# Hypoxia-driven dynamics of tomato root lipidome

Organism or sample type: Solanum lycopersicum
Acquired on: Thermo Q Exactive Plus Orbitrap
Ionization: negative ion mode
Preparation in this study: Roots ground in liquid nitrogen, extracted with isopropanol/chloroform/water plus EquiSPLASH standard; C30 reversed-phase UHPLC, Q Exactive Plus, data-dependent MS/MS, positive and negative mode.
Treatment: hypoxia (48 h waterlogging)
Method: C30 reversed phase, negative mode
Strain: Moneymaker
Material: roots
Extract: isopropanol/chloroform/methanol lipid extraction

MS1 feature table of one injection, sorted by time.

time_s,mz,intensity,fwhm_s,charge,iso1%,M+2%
2149,119.106,1.3e5,679,-,-,-
2151,112.998,6.3e4,28,-,-,-
2152,113.023,2.8e5,10,-,-,-
2157,112.945,2.4e5,36,-,-,-
2157,100.945,7.1e4,247,-,-,-
2162,158.892,1.0e5,28,-,-,-
2165,499.436,1.4e5,523,-,-,-
2165,250.965,8.7e4,225,-,-,-
2165,248.972,5.5e4,143,-,-,-
2170,112.980,3.5e5,60,-,-,-
2172,112.998,6.7e4,21,-,-,-
2175,438.209,2.9e5,454,-,-,-
2183,113.024,2.6e5,15,-,-,-
2186,158.892,1.1e5,19,-,-,-
2188,354.216,8.7e4,548,-,-,-
2188,483.196,6.0e4,31,-,-,-
2190,113.023,2.7e5,11,-,-,-
2190,112.997,8.4e4,29,-,-,-
2199,439.212,5.8e4,107,-,-,-
2204,112.980,3.7e5,39,-,-,-
2204,112.944,2.4e5,21,-,-,-
2204,212.845,5.6e4,34,-,-,-
2214,500.202,9.7e4,475,-,-,-
2217,353.212,3.0e5,624,-,-,-
2217,112.989,2.7e5,21,-,-,-
2217,112.991,8.8e4,32,-,-,-
2219,112.980,3.4e5,42,-,-,-
2219,355.074,7.3e4,183,-,-,-
2219,248.947,5.9e4,222,-,-,-
2220,112.945,2.4e5,26,-,-,-
2220,112.998,8.8e4,23,-,-,-
2222,151.039,5.9e4,151,-,-,-
2224,113.024,2.7e5,23,-,-,-
2228,211.846,5.6e4,34,-,-,-
2230,152.034,1.6e5,78,-,-,-
2232,484.215,5.7e4,68,-,-,-
2241,112.981,4.3e5,67,-,-,-
2243,112.972,7.5e4,60,-,-,-
2246,158.892,1.2e5,31,-,-,-
2254,112.998,7.5e4,15,-,-,-
